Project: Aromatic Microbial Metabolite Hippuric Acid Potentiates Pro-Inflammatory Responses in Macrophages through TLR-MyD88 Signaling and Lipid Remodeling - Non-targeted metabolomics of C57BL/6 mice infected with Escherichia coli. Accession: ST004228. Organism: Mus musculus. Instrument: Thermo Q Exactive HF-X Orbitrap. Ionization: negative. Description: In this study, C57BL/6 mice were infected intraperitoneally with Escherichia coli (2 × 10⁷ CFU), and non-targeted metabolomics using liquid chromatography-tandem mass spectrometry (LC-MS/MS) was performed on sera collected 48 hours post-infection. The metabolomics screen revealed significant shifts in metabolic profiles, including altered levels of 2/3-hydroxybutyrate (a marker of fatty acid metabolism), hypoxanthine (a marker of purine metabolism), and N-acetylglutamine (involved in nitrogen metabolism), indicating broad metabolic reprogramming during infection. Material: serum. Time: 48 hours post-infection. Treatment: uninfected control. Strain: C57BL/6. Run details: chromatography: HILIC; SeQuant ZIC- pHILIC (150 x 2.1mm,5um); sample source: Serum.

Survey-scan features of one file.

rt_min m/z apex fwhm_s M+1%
10.80 171.1391 7.1e5 11 -
10.80 216.9814 6.7e5 10 8
10.80 390.9818 4.4e5 11 -
10.80 259.0133 3.2e5 26 -
10.82 174.9472 3.5e6 13 -
10.82 191.0199 2.6e6 8 -
10.82 165.0405 1.4e6 5 5
10.82 313.0043 9.1e5 13 4
10.82 172.9580 6.4e5 25 -
10.82 76.9700 4.8e5 29 -
10.84 168.9813 1.3e6 7 -
10.84 96.9603 1.3e6 25 -
10.84 75.0087 6.4e5 134 -
10.84 303.0836 5.6e5 8 12
10.86 116.9285 3.2e6 5 -
10.88 205.0354 1.2e6 10 5
10.90 184.9857 2.9e6 11 4
10.92 146.0459 8.1e5 8 -
10.92 190.0358 4.0e5 8 -
10.94 116.9285 3.9e6 8 -
10.94 611.1458 2.4e6 8 22
10.94 667.0660 2.2e6 8 24
10.94 195.9059 8.9e5 30 9
10.94 272.8834 8.1e5 33 -
10.94 305.0689 6.8e5 9 20
10.94 333.0289 5.7e5 10 -
10.94 226.9420 5.0e5 8 -
10.94 117.9287 4.0e5 18 -
10.94 192.9114 3.0e5 27 -
10.96 156.9461 4.0e6 10 -
10.96 234.9236 1.7e6 15 -
10.96 96.9601 8.2e5 6 -
10.96 289.0680 6.8e5 7 12
10.96 88.9880 4.8e5 8 -
10.96 173.0090 4.3e5 5 -
10.96 334.0265 2.9e5 7 -
10.97 318.0944 3.0e5 8 -
10.99 314.8900 1.1e6 5 -
10.99 252.9341 1.1e6 6 -
10.99 274.1411 6.5e5 9 -
10.99 111.0087 5.1e5 6 -
10.99 330.9115 4.2e5 5 -
10.99 294.9156 3.9e5 39 -
10.99 312.9009 3.8e5 5 -
10.99 294.8902 2.7e5 5 -
11.01 165.0405 1.2e6 11 -
11.01 196.9386 1.1e6 14 -
11.01 272.9336 9.3e5 8 -
11.01 302.1472 4.1e5 9 -
11.03 274.8822 4.8e6 6 -
11.03 219.1755 3.4e6 9 -
11.03 129.0193 3.2e6 3 -
11.03 143.1077 1.9e6 8 -
11.03 214.9368 1.8e6 5 -
11.03 392.8772 1.7e6 8 -
11.03 351.0571 1.7e6 8 12
11.03 176.9608 1.6e6 5 -
11.03 138.9706 1.2e6 7 -
11.03 87.0451 1.1e6 30 -
11.03 372.9027 9.7e5 9 -
11.03 374.8664 7.4e5 8 -
11.03 360.9499 7.2e5 6 -
11.03 275.8821 4.5e5 6 25
11.03 448.8979 4.5e5 7 -
11.03 272.8877 2.4e5 5 -
11.05 96.9696 4.7e6 8 -
11.05 96.9601 4.5e6 5 -
11.05 548.8673 7.6e5 9 -
11.05 358.9067 6.7e5 9 -
11.07 88.9880 2.4e6 10 -
11.07 726.7957 1.7e6 7 10
11.07 550.8311 6.2e5 8 -
11.09 84.0091 3.9e6 12 -
11.09 194.9274 3.5e6 3 -
11.09 174.9531 1.7e6 6 -
11.09 702.8499 6.8e5 10 -
11.09 548.8546 5.0e5 11 -
11.09 249.8849 5.0e5 11 -
11.09 878.8147 4.5e5 8 -
11.09 174.9754 4.3e5 8 -
11.09 528.8894 2.5e5 8 -
11.09 173.0045 2.5e5 9 -
11.11 214.9367 3.1e6 57 14
11.11 94.9903 2.6e6 7 -
11.11 175.9599 1.8e6 114 -
11.11 138.9706 1.8e6 8 -
11.11 724.8179 2.8e5 10 -
11.13 78.9590 4.7e6 12 -
11.14 85.0295 4.5e6 8 4
11.14 219.1754 4.2e6 42 -
11.14 91.0220 2.7e6 11 -
11.14 101.0607 1.5e6 27 -
11.14 191.0144 1.4e6 6 -
11.14 366.9838 1.0e6 12 -
11.14 406.8406 9.1e5 10 -
11.14 191.0123 7.1e5 9 -
11.14 190.9986 5.4e5 7 -
11.14 248.8870 4.0e5 159 -
11.14 408.8360 3.9e5 11 -
11.14 582.8049 3.0e5 11 -
11.14 92.9289 2.7e5 10 -
11.16 422.9037 1.4e6 11 -
11.16 202.9497 6.6e5 11 -
11.16 230.9997 6.5e5 10 -
11.16 90.9335 6.2e5 12 -
11.16 160.9389 5.8e5 13 -
11.16 424.8993 5.3e5 8 -
11.16 89.9257 5.2e5 11 -
11.16 132.9690 3.5e5 10 -
11.16 156.9493 2.9e5 37 -
11.16 108.9238 2.6e5 7 -
11.16 204.9450 2.4e5 11 -
11.18 84.0090 4.0e6 26 -
11.18 93.0346 3.8e6 51 -
11.18 174.9518 1.4e6 15 14
11.18 87.0087 1.4e6 7 -
11.18 212.9892 1.2e6 10 -
11.18 131.9712 1.1e6 10 -
11.18 234.9394 9.5e5 12 -
11.18 95.0062 8.7e5 7 -
11.18 147.0298 7.5e5 13 -
11.18 294.9934 4.0e5 15 -
11.18 162.9345 3.8e5 8 -
11.18 90.9713 3.0e5 20 -
11.18 91.9211 2.8e5 9 -
11.18 247.9373 2.5e5 12 -
11.20 246.9394 3.8e6 11 7
11.20 264.9425 1.5e6 9 -
11.20 166.9750 1.1e6 8 -
11.20 79.9573 5.5e5 6 -
11.20 236.9349 4.4e5 9 -
11.20 217.0161 3.3e5 12 -
11.20 191.7909 3.2e5 7 -
11.20 359.0023 3.1e5 8 -
11.20 388.9534 2.9e5 10 -
11.20 504.8080 2.8e5 10 -
11.20 190.2533 2.7e5 7 -
11.20 107.9262 2.4e5 12 -
11.22 191.0156 1.5e6 12 -
11.22 344.9069 9.6e5 9 -
11.22 106.9284 5.7e5 11 -
11.22 191.0405 5.6e5 8 -
11.22 158.9503 4.5e5 95 -
11.22 346.9024 4.5e5 8 -
11.22 132.4702 3.3e5 10 -
11.22 602.7759 2.8e5 6 -
11.22 394.8373 2.4e5 13 -
11.24 97.9594 1.6e6 10 -
11.24 176.9168 1.5e6 11 -
11.24 195.9267 1.3e6 12 -
11.24 216.9094 5.3e5 7 -
11.24 294.9059 3.9e5 11 -
11.24 426.8113 3.9e5 6 -
11.24 370.8916 3.8e5 10 -
11.24 392.8610 3.7e5 7 -
11.24 520.8709 3.0e5 10 -
11.24 240.8959 3.0e5 6 -
11.24 470.8576 3.0e5 11 -
11.24 442.8743 2.8e5 6 -
11.24 68.2319 2.4e5 13 -
11.24 470.8699 2.4e5 13 -
11.26 448.8883 2.0e6 15 -
11.26 624.8530 4.8e5 12 -
11.26 196.8852 3.6e5 17 -
11.26 328.8439 3.1e5 9 -
11.26 118.9419 2.9e5 9 -
11.26 136.9399 2.6e5 11 -
11.27 96.9522 6.4e5 8 -
11.27 294.8935 3.8e5 10 -
11.29 91.0220 2.9e6 11 -
11.31 314.8804 2.6e5 17 -
11.35 85.0295 5.1e5 47 -
11.35 174.9752 4.5e5 16 -
11.37 98.9558 1.8e6 4 -
11.37 191.0413 2.4e5 13 -
11.39 96.9693 3.3e6 12 -
11.39 196.9235 1.8e6 8 -
11.39 174.9527 1.4e6 20 -
11.39 191.0157 8.2e5 12 -
11.39 151.0400 2.4e5 309 -
11.41 106.9646 3.2e5 30 -
11.42 84.0091 3.4e6 10 -
11.42 171.1391 7.9e5 317 -
11.44 176.9607 2.0e6 90 -
11.44 87.0451 1.0e6 12 -
11.46 78.9590 3.5e6 13 -
11.46 96.9696 3.1e6 16 -
11.46 154.9656 9.7e5 21 -
11.46 147.0298 3.2e5 9 -
11.46 174.9653 2.6e5 11 -
11.48 174.9520 1.1e6 13 -
11.48 175.0244 6.1e5 9 -
11.50 78.9589 3.3e6 6 -
11.52 143.1077 1.9e6 13 -
11.52 101.0607 1.5e6 10 -
11.52 205.0353 2.4e5 10 -
11.54 192.0231 3.7e6 9 -
11.54 89.0244 9.2e5 136 -
11.55 174.9507 4.7e5 13 -
11.55 174.9752 3.7e5 8 -
11.57 261.0075 1.2e6 11 -
11.57 116.9284 9.6e5 15 -
11.57 436.9716 6.0e5 10 -
11.57 174.9441 3.1e5 8 -
11.59 702.8501 7.4e5 65 -
11.59 352.9249 7.0e5 129 -
11.59 612.7587 3.1e5 15 26
11.59 534.8709 3.1e5 82 -
11.61 93.0345 3.7e6 27 -
11.61 726.7956 2.2e6 77 11
11.61 101.0608 1.5e6 14 -
11.61 174.9376 3.9e5 9 -
11.63 138.0196 3.5e6 25 -
11.63 121.0294 1.5e6 15 -
11.65 174.9760 3.4e5 5 -
11.67 272.9334 2.8e5 138 -
11.67 902.7597 2.5e5 33 -
11.69 173.0093 2.2e6 5 -
11.70 84.0091 3.7e6 12 -
11.70 111.0087 2.6e6 14 -
11.70 154.9987 4.2e5 10 -
11.72 147.0298 4.3e5 11 -
11.74 121.0295 1.5e6 21 -
11.74 386.0337 1.5e6 10 10
11.74 87.0451 1.1e6 10 7
11.74 344.3196 1.0e6 21 -
11.74 191.0158 6.5e5 12 -
11.74 200.9531 4.7e5 224 -
11.76 358.9067 8.2e5 154 -
11.76 231.9922 3.7e5 11 -
11.76 878.8151 3.4e5 41 -
11.78 343.8212 3.1e5 21 -
11.78 343.3218 2.5e5 20 -
11.80 93.0345 3.6e6 87 -
11.80 96.9697 2.5e6 5 -
11.80 326.8456 4.9e5 21 -
11.80 307.1513 2.5e5 15 -
11.84 246.9919 9.8e5 12 9
11.84 174.9369 2.4e5 12 -
11.86 448.8979 2.5e5 77 -
11.87 84.0091 3.7e6 25 -
11.87 138.0196 3.2e6 10 -
11.87 87.7312 2.9e5 130 -
11.87 528.8894 2.4e5 81 -
11.89 91.0221 2.8e6 49 -
11.89 101.0608 1.5e6 7 -
11.93 160.8927 4.1e5 16 -
11.93 156.8949 3.3e5 15 -
11.95 87.0451 1.2e6 20 -
11.95 159.8939 4.2e5 12 -
11.95 478.8006 2.5e5 15 -
11.97 111.0087 1.2e6 41 -
11.97 162.8935 5.1e5 17 -
11.99 96.9697 2.3e6 20 -
11.99 143.1077 1.8e6 12 -
12.01 138.0196 3.2e6 12 -
12.02 101.0607 1.4e6 8 -
12.06 116.9285 1.4e6 17 -
12.08 170.9970 3.5e5 89 -
12.10 143.1077 1.8e6 6 -
12.12 78.9590 2.5e6 12 -
12.12 258.9918 4.3e5 15 -
12.12 178.8843 2.6e5 51 -
12.14 116.9285 1.6e6 10 -
12.14 121.0294 1.5e6 8 -
12.16 94.9902 1.1e6 12 -
12.16 550.8311 8.4e5 123 -
12.19 78.9588 1.9e6 5 -
12.21 143.1077 1.9e6 8 -
12.21 121.0294 1.4e6 5 -
12.25 86.9747 3.5e6 5 -
12.25 174.9611 8.6e5 33 6
12.27 78.9590 2.2e6 16 -
12.27 96.9697 2.1e6 9 -
12.27 101.0607 1.5e6 16 -
12.31 157.1233 1.7e6 15 -
12.33 86.9747 3.4e6 16 -
12.33 94.9903 1.0e6 16 -
12.33 351.9242 7.5e5 128 -
12.33 327.8397 3.4e5 37 21
12.33 658.7116 3.1e5 7 31
12.34 76.9700 3.6e5 75 -
12.36 138.0196 3.3e6 17 -
12.36 116.9285 1.5e6 8 -
12.38 115.0764 1.5e6 155 -
12.38 161.0455 2.5e5 207 -
12.40 96.9696 2.0e6 6 -
12.42 174.9375 2.7e5 21 -
12.44 219.1755 3.7e6 82 -
12.44 101.0607 1.6e6 26 -
12.44 272.8876 6.3e5 52 -
12.44 272.9923 2.5e5 12 -
12.46 116.9285 1.7e6 29 -
12.46 275.8820 1.2e6 58 18
12.46 256.8715 5.6e5 54 -
12.46 196.8948 4.9e5 61 -
12.48 143.1077 2.2e6 20 -
12.48 194.9058 1.2e6 56 -
12.48 276.8804 3.4e5 58 -
12.48 352.8593 2.6e5 50 -
12.49 174.9601 6.8e5 3 -
12.53 121.0294 1.5e6 24 -
12.55 78.9590 2.0e6 18 -
12.57 91.0220 2.6e6 10 -
12.57 115.0763 1.5e6 16 -
12.59 96.9696 1.9e6 18 -
12.59 174.9754 3.1e5 35 -
12.63 84.0091 4.0e6 32 -
12.63 189.1244 2.8e5 11 -
12.66 374.8665 1.0e6 119 -
12.66 334.8489 3.3e5 54 -
12.78 96.9697 1.8e6 24 -
12.78 121.0294 1.6e6 14 -
12.78 101.0607 1.5e6 24 -
12.78 131.0825 4.1e5 14 -
12.80 115.0764 1.5e6 6 -
12.80 87.0451 1.2e6 58 -
12.80 112.9372 7.1e5 3 -
12.83 91.0220 2.7e6 11 3
12.83 174.9379 2.9e5 33 -
12.85 112.9372 4.9e6 3 -
12.85 174.9611 6.7e5 41 -
12.87 94.9902 7.6e5 10 -
12.91 121.0294 1.4e6 3 -
12.93 78.9590 1.7e6 37 -
12.93 116.9284 1.4e6 5 -
12.97 288.9013 2.5e6 11 -
12.97 114.9329 2.0e6 8 -
12.97 121.0294 1.4e6 10 -
12.97 174.9525 6.8e5 17 -
12.97 113.9365 3.6e5 10 -
13.00 159.1138 3.5e5 14 -
13.00 179.8826 3.4e5 11 -
13.04 115.0764 1.5e6 35 -
13.08 116.9285 1.6e6 17 -
13.08 227.9926 6.0e5 93 9
13.10 87.0451 1.1e6 6 -
13.10 94.9905 7.6e5 10 -
13.12 174.9523 7.9e5 28 -
13.14 121.0294 1.3e6 15 -
13.14 98.9668 4.4e5 263 -
13.15 138.0196 3.2e6 25 -
13.15 229.9879 2.6e5 85 -
13.17 254.9818 1.5e6 11 6
13.17 174.9526 7.6e5 33 -
13.17 582.8051 3.1e5 104 -
13.19 86.9747 2.5e6 14 -
13.25 96.9697 1.7e6 11 -
13.27 94.9902 7.3e5 8 -
13.31 87.0451 1.1e6 17 -
13.34 89.0244 7.2e5 8 -
13.38 116.9285 1.6e6 8 -
13.38 174.9748 2.5e5 16 -
13.40 809.2578 1.9e6 10 79
13.40 143.1077 1.9e6 8 -
13.40 89.0244 7.1e5 16 -
13.40 539.1687 6.5e5 10 71
13.40 404.1245 2.5e5 10 38
13.40 385.9462 2.4e5 72 -
13.42 91.0221 2.8e6 51 -
13.42 101.0608 1.4e6 9 -
13.44 93.0346 3.5e6 37 -
13.44 78.9591 1.7e6 5 -
13.44 157.1233 1.6e6 25 -
13.46 145.0982 1.7e6 5 -
13.46 323.0980 2.5e5 7 -
13.46 810.7610 2.4e5 11 -
13.53 96.9697 1.6e6 7 -
13.53 154.0622 7.0e5 77 -
13.55 145.0982 4.6e6 7 6
13.55 174.9611 6.9e5 103 -
13.55 343.0318 3.3e5 14 15
13.55 408.8360 2.4e5 80 -
13.57 84.0091 4.1e6 33 -
13.57 174.9523 7.3e5 53 -
13.59 115.0764 1.5e6 11 -
13.59 372.8903 8.6e5 263 16
13.59 76.9700 3.4e5 104 -
13.61 219.1755 3.5e6 32 -
13.61 143.1077 1.9e6 24 -
13.61 343.0443 3.5e5 15 -
13.63 234.9235 2.8e6 93 -
13.63 174.9530 7.5e5 34 -
13.63 174.9374 2.5e5 21 -
13.63 174.9755 2.4e5 25 -
13.66 89.0244 7.1e5 17 -
13.70 73.0295 7.4e5 90 -
13.72 121.0294 1.5e6 42 -
13.72 101.0608 1.5e6 24 -
13.72 87.0451 1.1e6 23 -
13.72 330.9115 3.2e5 60 -
13.76 116.9285 1.7e6 23 -
13.78 86.9747 2.2e6 9 -
13.78 143.1077 1.8e6 18 -
13.79 96.9697 1.6e6 26 -
13.81 173.1044 7.6e5 3 -
13.83 87.0451 1.1e6 6 -
13.85 116.9285 1.9e6 6 -
13.87 272.9243 6.1e5 16 -
13.89 232.9762 2.9e5 15 -
